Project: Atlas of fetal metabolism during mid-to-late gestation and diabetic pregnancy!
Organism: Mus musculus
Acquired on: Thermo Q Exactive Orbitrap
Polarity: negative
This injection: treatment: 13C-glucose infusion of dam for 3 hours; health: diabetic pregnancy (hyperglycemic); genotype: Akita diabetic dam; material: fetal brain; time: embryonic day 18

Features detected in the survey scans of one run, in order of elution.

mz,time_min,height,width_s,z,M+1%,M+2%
408.8887,13.50,1.3e4,150,-,-,-
298.9127,13.56,4.0e4,178,-,-,-
182.9447,13.56,3.2e4,32,-,-,-
136.9607,13.56,3.0e4,164,-,-,-
178.9020,13.56,1.5e4,201,-,-,-
236.9206,13.56,1.3e4,164,-,-,-
156.9384,13.56,1.2e4,199,-,-,-
94.9915,13.62,2.3e5,21,-,-,-
134.9595,13.62,5.4e4,222,-,-,-
220.9352,13.62,3.1e4,204,-,-,-
310.9013,13.62,2.5e4,114,-,-,-
76.9899,13.62,1.2e4,212,-,-,-
74.9923,13.68,6.5e4,242,-,-,-
94.9690,13.68,1.9e4,114,-,-,-
152.9698,13.68,1.4e4,167,-,-,-
182.9360,13.74,1.3e5,167,-,-,-
182.9872,13.74,7.5e4,32,-,-,-
162.9593,13.74,1.5e4,18,-,-,-
471.9600,13.74,1.2e4,25,-,-,-
260.8729,13.80,1.8e5,25,-,-,-
118.9408,13.80,7.1e4,32,-,-,-
282.8548,13.80,5.2e4,25,-,-,-
378.8422,13.80,2.2e4,25,-,-,-
300.8526,13.80,1.9e4,21,-,-,-
358.8494,13.80,1.9e4,25,-,-,-
276.8467,13.80,1.7e4,21,-,-,-
138.9308,13.80,1.6e4,21,-,-,-
280.8597,13.80,1.5e4,25,-,-,-
146.9195,13.80,1.4e4,21,-,-,-
322.8471,13.80,1.3e4,32,-,-,-
240.8951,13.80,1.3e4,25,-,-,-
278.8706,13.80,1.2e4,14,-,-,-
380.8312,13.80,1.2e4,35,-,-,-
183.0283,13.85,8.6e4,74,-,-,-
358.8369,13.85,3.6e4,32,-,-,-
95.0036,13.85,1.6e4,116,-,-,-
182.8992,13.91,4.9e4,21,-,-,-
184.8952,13.91,1.6e4,32,-,-,-
408.9000,13.98,1.7e4,99,-,-,-
139.0056,13.98,1.7e4,146,-,-,-
297.1521,13.98,1.4e4,222,-,-,-
406.9011,14.03,1.7e5,133,-,-,-
340.8388,14.03,1.4e5,25,-,-,-
158.9240,14.03,1.4e5,32,-,-,-
174.9457,14.03,4.7e4,146,-,-,-
362.8210,14.03,4.2e4,25,-,-,-
184.9861,14.03,3.7e4,39,-,-,-
178.9140,14.03,2.7e4,32,-,-,-
484.8781,14.03,1.8e4,71,-,-,-
380.8187,14.03,1.6e4,35,-,-,-
186.9031,14.03,1.4e4,25,-,-,-
384.8025,14.03,1.3e4,21,-,-,-
360.8257,14.03,1.3e4,25,-,-,-
182.8965,14.27,8.9e4,28,-,-,-
184.8927,14.27,2.9e4,18,-,-,-
150.9366,14.27,1.9e4,181,-,-,-
94.9691,14.27,1.8e4,57,-,-,-
182.9301,14.39,5.2e4,94,-,-,-
182.9954,14.39,4.0e4,14,-,-,-
305.9935,14.39,1.5e4,188,-,-,-
313.9301,14.39,1.3e4,167,-,-,-
407.9006,14.44,3.3e4,130,-,-,-
156.9536,14.44,1.5e4,205,-,-,-
182.9967,14.51,4.0e4,32,-,-,-
182.9269,14.51,1.9e4,18,-,-,-
184.9942,14.51,1.3e4,111,-,-,-
398.8230,14.57,7.4e4,28,-,-,-
182.9458,14.57,3.4e4,46,-,-,-
182.9827,14.57,1.7e4,36,-,-,-
198.9077,14.57,1.6e4,25,-,-,-
348.8602,14.57,1.4e4,151,-,-,-
420.8050,14.57,1.4e4,28,-,-,-
215.0463,14.57,1.2e4,164,-,-,-
372.9136,14.57,1.2e4,151,-,-,-
209.8919,14.62,2.0e4,32,-,-,-
214.9327,14.62,2.0e4,115,-,-,-
127.0134,14.62,1.3e4,361,-,-,-
172.9160,14.69,2.2e4,198,-,-,-
158.9746,14.69,2.1e4,216,-,-,-
184.9365,14.69,1.8e4,126,-,-,-
416.8323,14.69,1.3e4,158,-,-,-
183.0301,14.74,7.8e4,39,-,-,-
185.0281,14.74,2.5e4,28,-,-,-
280.9045,14.74,2.5e4,199,-,-,-
141.9650,14.74,1.8e4,202,-,-,-
290.0160,14.74,1.3e4,185,-,-,-
330.9126,14.74,1.3e4,206,-,-,-
168.9475,14.80,1.5e4,171,-,-,-
350.8934,14.80,1.4e4,130,-,-,-
79.9555,14.80,1.4e4,222,-,-,-
174.9399,14.80,1.3e4,177,-,-,-
148.9604,14.86,2.8e4,185,-,-,-
184.9330,14.92,4.1e4,211,-,-,-
184.8947,14.92,2.0e4,60,-,-,-
212.9494,14.92,1.8e4,102,-,-,-
190.9177,14.92,1.7e4,167,-,-,-
430.8720,14.92,1.6e4,157,-,-,-
123.9450,14.98,3.0e4,21,-,-,-
252.9432,14.98,2.2e4,150,-,-,-
316.8815,14.98,1.4e4,168,-,-,-
